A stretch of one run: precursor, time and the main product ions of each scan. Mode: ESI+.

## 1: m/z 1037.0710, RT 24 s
major: [116.068,922.006]
moderate: [923.011]
minor: [114.061,117.072,118.083,174.990,177.056,190.010,192.015,406.130,514.020,561.041,608.833,806.352,842.146,923.110]

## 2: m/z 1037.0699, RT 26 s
major: [116.068,922.005]
moderate: [115.085,118.082,190.009,923.013]
minor: [98.911,114.889,116.866,117.066,127.124,136.060,136.080,147.113,192.005,242.034,310.074,568.162,598.800,715.495,923.147,943.982]

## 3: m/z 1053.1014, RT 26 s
major: [922.009]
moderate: [136.060,923.009]
minor: [130.159,132.101,174.034,190.011,190.037,191.016,324.048,423.939,552.181,923.227,924.015]

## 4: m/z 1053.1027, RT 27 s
major: [922.008]
moderate: [136.057,923.009]
minor: [86.090,116.068,121.059,132.100,133.096,190.010,391.970,402.141,520.023,604.974,924.005,924.136]

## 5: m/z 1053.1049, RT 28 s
major: [922.008]
moderate: [136.057,923.015]
minor: [119.835,121.062,132.100,133.096,175.001,190.010,844.725,924.017]

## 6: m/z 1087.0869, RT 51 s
major: [922.007]
moderate: [162.109,166.085,923.012]
minor: [120.084,148.079,167.090,169.099,171.047,204.039,243.051,575.494,922.136,924.010,994.972]

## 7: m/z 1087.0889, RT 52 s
major: [922.010]
moderate: [166.084,923.012]
minor: [103.056,120.060,167.041,167.083,169.046,747.793,794.000,922.302,924.036]

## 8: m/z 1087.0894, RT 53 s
major: [922.007]
moderate: [120.078,166.082,923.009,924.013]
minor: [112.895,150.908,164.090,167.088,191.094,226.023,306.062,774.002,922.120]

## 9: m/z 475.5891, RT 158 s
major: [112.047,136.061]
moderate: [56.026,110.069,126.064,129.099,151.038,154.063,216.087,249.063,282.176,289.171,290.048,300.114,306.054,340.160,353.143,358.193,403.060,411.231,412.279,413.220]

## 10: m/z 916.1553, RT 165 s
major: [136.063,137.061,152.056,207.081,216.086,287.177,327.043,442.068,469.045]
moderate: [112.049,126.051,161.059,192.074,208.078,323.075,410.085,492.050,527.096,575.265,576.124,616.125,806.128]

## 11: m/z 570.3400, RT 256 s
major: [184.072]
moderate: [104.105,120.079,130.050,136.938,138.087,153.065,161.014,174.127,175.033,176.061,185.078,279.222,297.153,303.128,365.103,366.198,384.989,391.196,443.018,516.314,570.332]

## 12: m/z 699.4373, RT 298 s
major: [369.195,387.207]
moderate: [123.120,138.054,184.070,353.188,353.233,367.175,370.199,371.183,371.205,371.238,373.191,388.206,699.439]
minor: [234.202,247.087,277.214,367.206,369.270,371.271,387.160]

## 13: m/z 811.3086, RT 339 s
major: [425.135]
moderate: [426.138,427.139]
minor: [102.048,136.912,184.076,197.093,242.156,300.021,323.179,337.066,353.180,409.162,410.166,426.247,427.187,430.151,456.546,526.193,646.283,725.094,784.412]

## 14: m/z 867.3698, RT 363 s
major: [453.167]
moderate: [454.170,455.165]
minor: [298.205,437.191,438.201,456.182]

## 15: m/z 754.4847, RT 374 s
major: [437.194]
moderate: [184.072,438.198,439.196]
minor: [100.871,151.053,162.049,267.161,330.810,336.278,344.297,352.191,363.282,371.190,396.201,435.145,437.266,438.011,441.195,555.125,595.275,608.138]

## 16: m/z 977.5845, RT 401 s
major: [454.291]
moderate: [136.074,313.278,314.278,330.861,339.288,341.294,436.276,455.295,456.304,476.270,492.233,498.263,499.263,524.293,528.317,546.327,589.127,681.083,690.714,762.180,861.226]

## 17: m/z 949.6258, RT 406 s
major: [104.105,496.340,518.319]
moderate: [86.092,184.070,211.042,247.863,262.083,449.202,460.248,478.329,497.338,498.333,504.132,517.547,534.295,603.241]
minor: [105.106,141.051,515.315,519.324,810.372]

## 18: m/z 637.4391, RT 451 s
major: [341.202]
moderate: [94.065,109.065,167.070,172.105,175.102,184.070,191.097,266.282,267.122,283.166,304.794,319.257,322.233,339.219,341.253,342.203,343.219,377.370,397.309,403.295,450.193]

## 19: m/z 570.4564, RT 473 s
major: [133.083]
moderate: [89.055,177.108,178.111,221.138,290.152,327.203,371.227,372.230]
minor: [97.044,121.072,135.083,136.074,166.085,221.040,240.153,283.173,343.217,362.037,392.281,411.306,491.338]

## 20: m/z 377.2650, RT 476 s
major: [182.082]
moderate: [105.068,107.083,119.082,121.097,135.113,136.111,143.084,161.084,183.063,195.088,204.096,209.046,214.912,236.966,247.090,265.174,283.795,355.204,363.203,373.280,377.265]

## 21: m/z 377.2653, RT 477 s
major: [143.083,182.083]
moderate: [119.086,123.049,133.099,144.087,150.058,172.116,175.104,181.073,184.076,192.957,195.091,196.098,203.139,215.014,253.129,275.030,307.204,310.079,331.252,343.243]

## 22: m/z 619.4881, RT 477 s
major: [321.240]
moderate: [104.005,184.069,192.033,202.106,225.125,247.144,322.241,377.332,416.256]
minor: [185.132,238.109,264.148,264.265,280.070,319.104,321.289,368.209,415.405,430.299,437.296,586.231]

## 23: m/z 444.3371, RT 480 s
major: [444.335]
moderate: [109.061,117.068,130.043,149.032,163.063,184.074,188.919,192.110,203.987,243.144,262.127,300.258,336.041,337.274,355.212,368.343,384.225,393.858,401.314,424.345,426.251]

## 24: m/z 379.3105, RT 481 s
major: [379.310]
moderate: [182.085]
minor: [55.042,81.068,91.053,96.077,98.097,99.109,121.103,122.022,125.075,139.077,145.088,151.033,176.111,207.809,212.129,233.083,241.201,251.153,268.284,377.355]

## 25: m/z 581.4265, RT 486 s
major: [302.209]
moderate: [190.082,303.211]
minor: [126.046,139.117,184.016,184.076,193.050,201.081,212.208,248.088,297.266,301.198,302.250,368.213,394.233,395.350,465.265,478.312,481.221,520.636,563.474]

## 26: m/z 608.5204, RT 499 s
major: [353.266]
moderate: [95.078,104.107,117.086,130.028,132.099,178.002,184.068,205.093,211.089,226.120,239.248,268.115,277.147,278.242,279.239,305.284,332.219,354.271,478.308,482.338,606.343]

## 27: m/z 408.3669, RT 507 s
major: [184.072]
moderate: [82.062,89.055,124.995,125.067,133.084,133.103,136.081,145.963,149.015,150.101,158.151,163.073,195.069,218.124,247.246,262.254,264.266,265.272,292.303,349.194,361.197]

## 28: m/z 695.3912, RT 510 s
major: [695.392]
moderate: [178.076,184.070,190.170,293.222,379.269,430.328,580.494,645.510,693.371]
minor: [84.079,111.075,123.082,164.091,168.866,225.069,337.274,386.261,404.310,446.271,508.323,521.322]

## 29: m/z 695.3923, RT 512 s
major: [695.395]
moderate: [184.072,517.380]
minor: [167.132,175.110,185.066,189.110,193.075,209.115,222.165,249.863,297.201,325.209,329.078,341.299,359.164,364.135,417.274,488.298,537.438,551.495,693.391]

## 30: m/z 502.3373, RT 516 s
major: [151.073,179.069,197.080]
moderate: [68.033,107.083,133.062,161.056,165.061,165.086,180.071,181.119,193.085,199.089,208.133,215.047,236.127,237.125,239.091,253.113,277.139,313.279,392.213]

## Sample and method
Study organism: Homo sapiens
Mass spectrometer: maXis
Study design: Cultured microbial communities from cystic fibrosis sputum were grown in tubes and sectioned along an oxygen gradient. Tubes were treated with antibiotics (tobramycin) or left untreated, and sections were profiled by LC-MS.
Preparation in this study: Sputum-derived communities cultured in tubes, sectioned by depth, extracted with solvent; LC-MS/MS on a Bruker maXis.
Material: sputum culture section
Treatment: untreated
Study: 3D WinCF Tubes
Keywords: cystic fibrosis
